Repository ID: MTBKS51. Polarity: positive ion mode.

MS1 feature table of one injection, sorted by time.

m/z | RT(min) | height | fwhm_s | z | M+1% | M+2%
421.352 | 16.84 | 5.6e1 | 13 | - | - | -
789.604 | 16.84 | 4.6e1 | 12 | - | - | -
758.600 | 16.84 | 4.5e1 | 6 | - | - | -
598.628 | 16.84 | 3.4e1 | 5 | - | - | -
229.143 | 16.84 | 3.1e1 | 4 | - | - | -
510.480 | 16.85 | 1.1e2 | 5 | - | - | -
638.613 | 16.85 | 1.1e2 | 7 | - | - | -
478.423 | 16.85 | 8.9e1 | 11 | - | - | -
530.449 | 16.85 | 8.6e1 | 5 | - | - | -
642.586 | 16.85 | 7.8e1 | 2 | - | - | -
394.333 | 16.85 | 7.4e1 | 5 | - | - | -
313.235 | 16.85 | 6.7e1 | 24 | - | - | -
674.648 | 16.85 | 6.6e1 | 6 | - | - | -
652.665 | 16.85 | 5.5e1 | 4 | - | - | -
470.465 | 16.85 | 4.3e1 | 8 | - | - | -
605.425 | 16.85 | 3.9e1 | 7 | - | - | -
379.305 | 16.86 | 1.2e2 | 21 | - | - | -
487.374 | 16.86 | 1.0e2 | 5 | - | - | -
519.451 | 16.86 | 9.5e1 | 6 | - | - | -
540.441 | 16.86 | 8.3e1 | 17 | - | - | -
728.595 | 16.86 | 8.1e1 | 6 | - | - | -
627.532 | 16.86 | 7.8e1 | 6 | - | - | -
511.490 | 16.86 | 7.1e1 | 10 | - | - | -
408.358 | 16.86 | 7.0e1 | 13 | - | - | -
712.624 | 16.86 | 6.9e1 | 4 | - | - | -
554.433 | 16.86 | 5.2e1 | 4 | - | - | -
790.604 | 16.86 | 5.1e1 | 4 | - | - | -
666.689 | 16.86 | 4.4e1 | 5 | - | - | -
384.356 | 16.86 | 4.1e1 | 7 | - | - | -
409.350 | 16.86 | 4.1e1 | 4 | - | - | -
568.474 | 16.87 | 1.1e2 | 9 | - | - | -
465.412 | 16.87 | 9.1e1 | 6 | - | - | -
504.437 | 16.87 | 6.7e1 | 6 | - | - | -
457.350 | 16.87 | 5.9e1 | 6 | - | - | -
527.533 | 16.87 | 3.7e1 | 4 | - | - | -
389.283 | 16.87 | 3.4e1 | 6 | - | - | -
542.439 | 16.88 | 1.2e2 | 9 | - | - | -
520.469 | 16.88 | 1.0e2 | 15 | - | - | -
517.437 | 16.88 | 1.0e2 | 7 | - | - | -
657.555 | 16.88 | 9.7e1 | 9 | - | - | -
466.411 | 16.88 | 8.9e1 | 9 | - | - | -
425.377 | 16.88 | 8.1e1 | 13 | - | - | -
667.573 | 16.88 | 7.5e1 | 3 | - | - | -
419.328 | 16.88 | 6.0e1 | 5 | - | - | -
832.245 | 16.88 | 5.0e1 | 11 | - | - | -
460.382 | 16.88 | 4.6e1 | 5 | - | - | -
725.623 | 16.88 | 4.6e1 | 4 | - | - | -
420.357 | 16.88 | 4.3e1 | 3 | - | - | -
458.368 | 16.88 | 3.9e1 | 6 | - | - | -
716.700 | 16.88 | 3.5e1 | 2 | - | - | -
576.537 | 16.89 | 1.2e2 | 4 | - | - | -
546.485 | 16.89 | 1.1e2 | 4 | - | - | -
560.507 | 16.89 | 1.0e2 | 6 | - | - | -
515.423 | 16.89 | 9.7e1 | 16 | - | - | -
415.301 | 16.89 | 8.8e1 | 5 | - | - | -
541.448 | 16.89 | 7.8e1 | 7 | - | - | -
497.471 | 16.89 | 6.4e1 | 8 | - | - | -
425.217 | 16.89 | 4.9e1 | 12 | - | - | -
758.614 | 16.89 | 4.3e1 | 11 | - | - | -
352.302 | 16.89 | 4.3e1 | 10 | - | - | -
591.559 | 16.89 | 1.1e2 | 5 | - | - | -
505.434 | 16.89 | 1.0e2 | 8 | - | - | -
491.421 | 16.89 | 1.0e2 | 12 | - | - | -
439.391 | 16.89 | 9.9e1 | 4 | - | - | -
558.480 | 16.89 | 7.7e1 | 3 | - | - | -
516.433 | 16.89 | 6.2e1 | 5 | - | - | -
511.501 | 16.89 | 5.9e1 | 4 | - | - | -
833.243 | 16.89 | 5.6e1 | 12 | 1 | 71 | -
377.299 | 16.89 | 4.6e1 | 5 | - | - | -
731.583 | 16.89 | 4.6e1 | 6 | - | - | -
702.543 | 16.90 | 1.2e2 | 8 | - | - | -
513.418 | 16.90 | 1.0e2 | 6 | - | - | -
636.625 | 16.90 | 1.0e2 | 8 | - | - | -
441.365 | 16.90 | 1.0e2 | 4 | - | - | -
551.520 | 16.90 | 9.6e1 | 6 | - | - | -
568.580 | 16.90 | 9.5e1 | 10 | 1 | 53 | -
450.395 | 16.90 | 9.2e1 | 10 | - | - | -
597.509 | 16.90 | 8.6e1 | 3 | - | - | -
644.604 | 16.90 | 8.3e1 | 15 | - | - | -
554.562 | 16.90 | 8.2e1 | 3 | - | - | -
518.455 | 16.90 | 8.2e1 | 7 | - | - | -
621.600 | 16.90 | 7.5e1 | 7 | - | - | -
630.480 | 16.90 | 5.4e1 | 4 | - | - | -
715.580 | 16.90 | 5.1e1 | 4 | - | - | -
498.508 | 16.90 | 4.5e1 | 8 | - | - | -
739.628 | 16.90 | 4.3e1 | 4 | - | - | -
588.544 | 16.91 | 1.0e2 | 16 | - | - | -
650.638 | 16.91 | 9.3e1 | 2 | - | - | -
393.309 | 16.91 | 9.1e1 | 3 | - | - | -
486.386 | 16.91 | 5.6e1 | 5 | - | - | -
472.370 | 16.91 | 5.1e1 | 5 | - | - | -
625.197 | 16.91 | 4.9e1 | 3 | - | - | -
865.267 | 16.91 | 3.8e1 | 4 | - | - | -
182.188 | 16.91 | 3.0e1 | 11 | - | - | -
521.471 | 16.92 | 1.1e2 | 6 | - | - | -
616.572 | 16.92 | 1.0e2 | 11 | - | - | -
627.526 | 16.92 | 9.8e1 | 4 | - | - | -
701.574 | 16.92 | 7.7e1 | 9 | - | - | -
711.597 | 16.92 | 5.6e1 | 8 | - | - | -
749.558 | 16.92 | 4.8e1 | 3 | - | - | -
864.279 | 16.92 | 4.3e1 | 5 | - | - | -
560.503 | 16.93 | 1.1e2 | 3 | - | - | -
850.260 | 16.93 | 1.0e2 | 6 | 1 | 71 | 63
519.459 | 16.93 | 1.0e2 | 11 | - | - | -
645.546 | 16.93 | 9.5e1 | 5 | - | - | -
492.438 | 16.93 | 9.5e1 | 16 | - | - | -
555.462 | 16.93 | 9.2e1 | 8 | - | - | -
703.563 | 16.93 | 8.9e1 | 5 | - | - | -
462.388 | 16.93 | 6.4e1 | 8 | - | - | -
742.602 | 16.93 | 6.2e1 | 6 | - | - | -
407.340 | 16.93 | 5.3e1 | 13 | - | - | -
583.591 | 16.93 | 4.1e1 | 4 | - | - | -
322.296 | 16.93 | 4.1e1 | 16 | - | - | -
427.307 | 16.93 | 3.5e1 | 6 | - | - | -
455.386 | 16.94 | 1.1e2 | 15 | - | - | -
540.551 | 16.94 | 8.9e1 | 10 | - | - | -
499.405 | 16.94 | 8.2e1 | 4 | - | - | -
717.568 | 16.94 | 5.2e1 | 4 | - | - | -
679.449 | 16.94 | 4.0e1 | 7 | - | - | -
418.333 | 16.94 | 3.1e1 | 4 | - | - | -
601.524 | 16.95 | 1.1e2 | 4 | - | - | -
613.513 | 16.95 | 1.1e2 | 8 | - | - | -
523.479 | 16.95 | 1.0e2 | 4 | - | - | -
535.482 | 16.95 | 9.0e1 | 3 | - | - | -
478.430 | 16.95 | 8.4e1 | 6 | - | - | -
489.337 | 16.95 | 6.4e1 | 7 | - | - | -
519.141 | 16.95 | 6.3e1 | 7 | - | - | -
597.605 | 16.95 | 4.7e1 | 6 | - | - | -
543.445 | 16.95 | 1.1e2 | 11 | - | - | -
563.518 | 16.95 | 1.1e2 | 6 | - | - | -
467.420 | 16.95 | 1.0e2 | 16 | - | - | -
477.414 | 16.95 | 9.9e1 | 8 | - | - | -
465.412 | 16.95 | 9.1e1 | 3 | - | - | -
525.429 | 16.95 | 7.2e1 | 5 | - | - | -
676.668 | 16.95 | 7.1e1 | 4 | - | - | -
663.475 | 16.95 | 6.8e1 | 6 | - | - | -
611.503 | 16.95 | 6.6e1 | 6 | - | - | -
523.399 | 16.95 | 4.3e1 | 4 | - | - | -
251.183 | 16.95 | 3.6e1 | 6 | - | - | -
195.123 | 16.95 | 3.6e1 | 18 | - | - | -
379.301 | 16.96 | 1.1e2 | 5 | - | - | -
642.560 | 16.96 | 1.1e2 | 7 | - | - | -
545.466 | 16.96 | 9.8e1 | 2 | - | - | -
577.545 | 16.96 | 9.0e1 | 6 | - | - | -
550.177 | 16.96 | 8.3e1 | 5 | - | - | -
712.611 | 16.96 | 6.6e1 | 7 | - | - | -
476.403 | 16.96 | 6.5e1 | 5 | - | - | -
541.143 | 16.96 | 6.2e1 | 4 | - | - | -
369.315 | 16.96 | 5.0e1 | 9 | - | - | -
349.293 | 16.96 | 3.8e1 | 4 | - | - | -
640.560 | 16.97 | 8.5e1 | 3 | - | - | -
399.312 | 16.97 | 7.5e1 | 8 | - | - | -
425.379 | 16.97 | 7.1e1 | 3 | - | - | -
368.310 | 16.97 | 5.8e1 | 6 | - | - | -
471.369 | 16.97 | 5.4e1 | 4 | - | - | -
832.247 | 16.97 | 5.3e1 | 4 | - | - | -
557.098 | 16.97 | 4.6e1 | 4 | - | - | -
102.085 | 16.98 | 6.2e1 | 5 | - | - | -
630.475 | 16.98 | 5.6e1 | 3 | - | - | -
833.252 | 16.98 | 5.2e1 | 8 | - | - | -
499.400 | 16.99 | 8.6e1 | 5 | - | - | -
610.620 | 16.99 | 8.6e1 | 9 | - | - | -
446.347 | 16.99 | 5.8e1 | 5 | - | - | -
384.355 | 16.99 | 3.7e1 | 4 | - | - | -
545.475 | 17.00 | 8.2e1 | 4 | - | - | -
413.278 | 17.00 | 7.5e1 | 9 | - | - | -
565.542 | 17.00 | 7.3e1 | 4 | - | - | -
411.357 | 17.00 | 6.7e1 | 6 | - | - | -
462.398 | 17.00 | 6.6e1 | 7 | - | - | -
392.298 | 17.00 | 9.0e1 | 5 | - | - | -
744.597 | 17.00 | 8.5e1 | 4 | - | - | -
616.477 | 17.00 | 8.4e1 | 4 | - | - | -
683.574 | 17.00 | 5.9e1 | 5 | - | - | -
402.289 | 17.00 | 5.1e1 | 6 | - | - | -
607.596 | 17.01 | 7.5e1 | 5 | - | - | -
380.327 | 17.01 | 7.2e1 | 7 | - | - | -
834.237 | 17.01 | 4.1e1 | 5 | - | - | -
497.469 | 17.02 | 6.9e1 | 4 | - | - | -
561.407 | 17.02 | 4.3e1 | 4 | - | - | -
703.211 | 17.03 | 1.2e2 | 3 | - | - | -
704.216 | 17.03 | 1.0e2 | 5 | 1 | 50 | -
495.453 | 17.03 | 9.8e1 | 16 | - | - | -
716.224 | 17.03 | 7.6e1 | 4 | - | - | -
516.427 | 17.03 | 7.3e1 | 5 | - | - | -
790.586 | 17.03 | 6.1e1 | 9 | - | - | -
472.375 | 17.03 | 4.5e1 | 8 | - | - | -
537.507 | 17.04 | 1.1e2 | 15 | - | - | -
746.579 | 17.04 | 9.8e1 | 9 | - | - | -
544.472 | 17.04 | 9.1e1 | 11 | - | - | -
744.581 | 17.04 | 8.2e1 | 4 | - | - | -
526.536 | 17.04 | 8.0e1 | 12 | - | - | -
581.475 | 17.04 | 7.6e1 | 12 | - | - | -
696.605 | 17.04 | 7.3e1 | 8 | - | - | -
674.496 | 17.04 | 6.1e1 | 9 | - | - | -
465.410 | 17.05 | 1.1e2 | 4 | - | - | -
746.566 | 17.05 | 1.1e2 | 10 | - | - | -
322.310 | 17.05 | 1.0e2 | 4 | - | - | -
641.546 | 17.05 | 9.0e1 | 6 | - | - | -
630.485 | 17.05 | 7.2e1 | 4 | - | - | -
553.552 | 17.05 | 7.0e1 | 3 | - | - | -
788.607 | 17.05 | 6.3e1 | 24 | - | - | -
679.440 | 17.05 | 5.5e1 | 9 | - | - | -
569.587 | 17.05 | 5.2e1 | 7 | - | - | -
175.148 | 17.05 | 4.9e1 | 4 | - | - | -
547.379 | 17.05 | 4.6e1 | 5 | - | - | -
487.386 | 17.06 | 1.2e2 | 4 | - | - | -
491.429 | 17.06 | 1.2e2 | 9 | - | - | -
630.589 | 17.06 | 1.1e2 | 13 | - | - | -
545.462 | 17.06 | 1.1e2 | 5 | - | - | -
452.404 | 17.06 | 1.1e2 | 4 | - | - | -
627.534 | 17.06 | 1.0e2 | 8 | - | - | -
649.634 | 17.06 | 9.8e1 | 3 | - | - | -
678.689 | 17.06 | 9.7e1 | 10 | - | - | -
687.587 | 17.06 | 8.9e1 | 4 | - | - | -
433.352 | 17.06 | 7.2e1 | 18 | - | - | -
193.156 | 17.06 | 6.7e1 | 3 | - | - | -
920.721 | 17.06 | 6.6e1 | 22 | - | - | -
474.386 | 17.06 | 6.5e1 | 9 | - | - | -
229.202 | 17.06 | 6.3e1 | 3 | - | - | -
431.336 | 17.06 | 6.1e1 | 9 | - | - | -
717.573 | 17.06 | 6.0e1 | 9 | - | - | -
211.170 | 17.06 | 5.4e1 | 3 | - | - | -
732.554 | 17.06 | 5.1e1 | 4 | - | - | -
670.584 | 17.06 | 1.2e2 | 23 | - | - | -
616.472 | 17.06 | 1.1e2 | 22 | - | - | -
547.484 | 17.06 | 1.1e2 | 5 | - | - | -
558.479 | 17.06 | 1.1e2 | 6 | - | - | -
581.577 | 17.06 | 9.5e1 | 11 | - | - | -
672.536 | 17.06 | 9.4e1 | 6 | - | - | -
481.441 | 17.06 | 9.1e1 | 14 | - | - | -
450.399 | 17.06 | 8.8e1 | 16 | - | - | -
384.346 | 17.06 | 7.5e1 | 5 | - | - | -
422.368 | 17.06 | 7.4e1 | 10 | - | - | -
392.303 | 17.06 | 7.3e1 | 4 | - | - | -
525.412 | 17.06 | 5.7e1 | 4 | - | - | -
561.496 | 17.07 | 1.1e2 | 5 | - | - | -
546.492 | 17.07 | 1.1e2 | 8 | - | - | -
449.384 | 17.07 | 1.1e2 | 4 | - | - | -
540.546 | 17.07 | 9.9e1 | 8 | - | - | -
476.410 | 17.07 | 8.9e1 | 28 | - | - | -
516.444 | 17.07 | 8.7e1 | 4 | - | - | -
436.382 | 17.07 | 8.2e1 | 11 | - | - | -
488.389 | 17.07 | 7.7e1 | 12 | - | - | -
490.427 | 17.07 | 7.4e1 | 13 | - | - | -
921.721 | 17.07 | 6.3e1 | 6 | - | - | -
711.607 | 17.07 | 6.0e1 | 8 | - | - | -
724.631 | 17.07 | 5.5e1 | 8 | - | - | -
705.509 | 17.07 | 5.4e1 | 4 | - | - | -
611.619 | 17.07 | 5.3e1 | 3 | - | - | -
368.315 | 17.07 | 5.1e1 | 4 | - | - | -
251.188 | 17.07 | 4.1e1 | 7 | - | - | -
452.400 | 17.08 | 1.2e2 | 41 | - | - | -
510.490 | 17.08 | 1.2e2 | 22 | - | - | -
499.405 | 17.08 | 1.1e2 | 7 | - | - | -
569.470 | 17.08 | 1.1e2 | 15 | - | - | -
447.364 | 17.08 | 1.1e2 | 10 | - | - | -
657.553 | 17.08 | 1.0e2 | 4 | - | - | -
518.455 | 17.08 | 1.0e2 | 6 | - | - | -
443.340 | 17.08 | 9.2e1 | 9 | - | - | -
439.392 | 17.08 | 8.8e1 | 5 | - | - | -
435.366 | 17.08 | 8.5e1 | 34 | - | - | -
411.358 | 17.08 | 8.2e1 | 29 | - | - | -
638.658 | 17.08 | 7.9e1 | 7 | - | - | -
434.367 | 17.08 | 5.3e1 | 33 | - | - | -
251.183 | 17.08 | 4.6e1 | 6 | - | - | -
934.718 | 17.08 | 4.2e1 | 3 | - | - | -
430.327 | 17.08 | 4.0e1 | 9 | - | - | -
451.392 | 17.09 | 1.2e2 | 35 | - | - | -
560.502 | 17.09 | 1.2e2 | 10 | - | - | -
554.550 | 17.09 | 1.2e2 | 3 | - | - | -
447.358 | 17.09 | 1.1e2 | 6 | - | - | -
464.412 | 17.09 | 9.1e1 | 5 | - | - | -
644.502 | 17.09 | 8.3e1 | 8 | - | - | -
690.683 | 17.09 | 7.6e1 | 11 | - | - | -
725.619 | 17.09 | 7.1e1 | 5 | - | - | -
352.309 | 17.09 | 5.0e1 | 8 | - | - | -
355.293 | 17.09 | 3.8e1 | 3 | - | - | -
413.381 | 17.09 | 3.6e1 | 8 | - | - | -
335.278 | 17.10 | 1.2e2 | 34 | - | - | -
519.444 | 17.10 | 1.1e2 | 4 | - | - | -
684.586 | 17.10 | 1.1e2 | 8 | - | - | -
437.379 | 17.10 | 1.1e2 | 14 | - | - | -
473.372 | 17.10 | 1.1e2 | 6 | - | - | -
547.490 | 17.10 | 1.1e2 | 16 | - | - | -
629.532 | 17.10 | 1.0e2 | 3 | - | - | -
540.442 | 17.10 | 9.1e1 | 4 | - | - | -
512.514 | 17.10 | 9.0e1 | 37 | - | - | -
541.449 | 17.10 | 8.8e1 | 11 | - | - | -
446.340 | 17.10 | 7.9e1 | 8 | - | - | -
511.397 | 17.10 | 7.8e1 | 5 | - | - | -
611.512 | 17.10 | 7.3e1 | 4 | - | - | -
707.498 | 17.10 | 6.1e1 | 4 | - | - | -
291.250 | 17.10 | 5.8e1 | 7 | - | - | -
481.335 | 17.10 | 5.6e1 | 3 | - | - | -
409.357 | 17.10 | 5.0e1 | 10 | - | - | -
182.190 | 17.10 | 4.4e1 | 20 | - | - | -
382.334 | 17.10 | 4.1e1 | 6 | - | - | -
467.428 | 17.11 | 9.8e1 | 4 | - | - | -
665.687 | 17.11 | 3.1e1 | 3 | - | - | -
423.355 | 17.11 | 9.5e1 | 13 | - | - | -
425.371 | 17.11 | 9.4e1 | 12 | - | - | -
371.286 | 17.11 | 8.6e1 | 4 | - | - | -
394.340 | 17.11 | 8.3e1 | 12 | - | - | -
683.552 | 17.11 | 7.6e1 | 5 | - | - | -
381.321 | 17.11 | 7.6e1 | 28 | - | - | -
497.475 | 17.11 | 7.1e1 | 9 | - | - | -
680.589 | 17.11 | 7.0e1 | 4 | - | - | -
661.639 | 17.11 | 5.8e1 | 4 | - | - | -
229.138 | 17.11 | 3.9e1 | 4 | - | - | -
616.580 | 17.12 | 1.2e2 | 11 | - | - | -
517.438 | 17.12 | 1.1e2 | 3 | - | - | -
639.548 | 17.12 | 9.7e1 | 3 | - | - | -
638.548 | 17.12 | 8.0e1 | 4 | - | - | -
489.339 | 17.12 | 6.7e1 | 4 | - | - | -
497.386 | 17.12 | 5.4e1 | 8 | - | - | -
358.267 | 17.12 | 3.7e1 | 4 | - | - | -
834.236 | 17.12 | 3.3e1 | 3 | - | - | -
626.547 | 17.13 | 1.2e2 | 11 | - | - | -
493.439 | 17.13 | 1.0e2 | 10 | - | - | -
544.462 | 17.13 | 9.1e1 | 3 | - | - | -
516.430 | 17.13 | 8.9e1 | 4 | - | - | -
500.414 | 17.13 | 7.3e1 | 7 | - | - | -
537.165 | 17.13 | 6.8e1 | 3 | - | - | -
567.462 | 17.13 | 6.5e1 | 2 | - | - | -
692.608 | 17.13 | 4.8e1 | 6 | - | - | -
568.576 | 17.14 | 1.2e2 | 4 | - | - | -
473.364 | 17.14 | 1.2e2 | 11 | - | - | -
527.427 | 17.14 | 1.1e2 | 8 | - | - | -
532.473 | 17.14 | 1.1e2 | 37 | - | - | -
501.406 | 17.14 | 1.0e2 | 31 | - | - | -
676.664 | 17.14 | 9.9e1 | 4 | - | - | -
655.560 | 17.14 | 9.1e1 | 12 | - | - | -
399.306 | 17.14 | 8.1e1 | 8 | - | - | -
702.695 | 17.14 | 4.6e1 | 5 | - | - | -
459.346 | 17.15 | 1.2e2 | 5 | - | - | -
493.445 | 17.15 | 1.2e2 | 6 | - | - | -
393.317 | 17.15 | 1.2e2 | 16 | - | - | -
584.499 | 17.15 | 1.1e2 | 8 | - | - | -
643.546 | 17.15 | 1.1e2 | 7 | - | - | -
449.379 | 17.15 | 1.1e2 | 30 | - | - | -
603.550 | 17.15 | 1.1e2 | 6 | - | - | -
610.622 | 17.15 | 1.1e2 | 14 | - | - | -
630.595 | 17.15 | 1.1e2 | 5 | - | - | -
657.550 | 17.15 | 1.0e2 | 6 | - | - | -
489.409 | 17.15 | 9.7e1 | 8 | - | - | -
623.524 | 17.15 | 8.1e1 | 3 | - | - | -
658.628 | 17.15 | 8.0e1 | 11 | - | - | -
383.331 | 17.15 | 6.7e1 | 15 | - | - | -
619.428 | 17.15 | 5.0e1 | 3 | - | - | -
804.611 | 17.15 | 4.7e1 | 5 | - | - | -
470.462 | 17.15 | 4.5e1 | 5 | - | - | -
789.614 | 17.15 | 4.0e1 | 14 | - | - | -
561.504 | 17.16 | 1.2e2 | 2 | - | - | -
579.555 | 17.16 | 1.2e2 | 8 | - | - | -
509.471 | 17.16 | 1.2e2 | 22 | - | - | -
533.473 | 17.16 | 1.1e2 | 20 | - | - | -
568.474 | 17.16 | 1.0e2 | 7 | - | - | -
407.336 | 17.16 | 9.6e1 | 13 | - | - | -
555.447 | 17.16 | 9.4e1 | 4 | - | - | -
596.506 | 17.16 | 7.8e1 | 8 | - | - | -
471.366 | 17.16 | 7.7e1 | 7 | - | - | -
577.413 | 17.16 | 6.5e1 | 6 | - | - | -
663.651 | 17.16 | 6.3e1 | 5 | - | - | -
368.304 | 17.16 | 5.9e1 | 7 | - | - | -
791.598 | 17.16 | 4.9e1 | 3 | - | - | -
349.289 | 17.16 | 4.8e1 | 8 | - | - | -
724.654 | 17.16 | 4.7e1 | 3 | - | - | -
259.149 | 17.16 | 3.3e1 | 7 | - | - | -
528.551 | 17.16 | 3.3e1 | 5 | - | - | -
543.448 | 17.17 | 1.2e2 | 21 | - | - | -
475.391 | 17.17 | 1.1e2 | 25 | - | - | -
461.379 | 17.17 | 1.1e2 | 24 | - | - | -
392.304 | 17.17 | 7.5e1 | 5 | - | - | -
689.548 | 17.17 | 7.0e1 | 5 | - | - | -
790.610 | 17.17 | 6.6e1 | 9 | - | - | -
758.596 | 17.17 | 4.9e1 | 7 | - | - | -
398.358 | 17.17 | 4.3e1 | 5 | - | - | -
763.537 | 17.17 | 4.0e1 | 7 | - | - | -
530.447 | 17.17 | 1.1e2 | 11 | - | - | -
595.600 | 17.17 | 8.9e1 | 7 | - | - | -
417.316 | 17.17 | 7.9e1 | 6 | - | - | -
649.551 | 17.17 | 6.7e1 | 4 | - | - | -
745.584 | 17.17 | 6.0e1 | 6 | - | - | -
402.291 | 17.17 | 5.8e1 | 11 | - | - | -
409.346 | 17.17 | 4.9e1 | 4 | - | - | -
416.312 | 17.17 | 4.0e1 | 4 | - | - | -
382.322 | 17.17 | 3.9e1 | 9 | - | - | -
611.184 | 17.18 | 7.6e1 | 10 | - | - | -
395.336 | 17.18 | 7.0e1 | 16 | - | - | -
596.604 | 17.19 | 1.2e2 | 24 | - | - | -
523.491 | 17.19 | 1.1e2 | 14 | - | - | -
521.475 | 17.19 | 1.1e2 | 6 | - | - | -
540.536 | 17.19 | 1.0e2 | 6 | - | - | -
405.316 | 17.19 | 9.5e1 | 31 | - | - | -
439.393 | 17.19 | 8.9e1 | 15 | - | - | -
726.640 | 17.19 | 8.5e1 | 7 | - | - | -
716.554 | 17.19 | 6.3e1 | 5 | - | - | -
742.606 | 17.19 | 5.4e1 | 3 | - | - | -
679.456 | 17.19 | 5.4e1 | 2 | - | - | -
718.726 | 17.19 | 4.3e1 | 5 | - | - | -
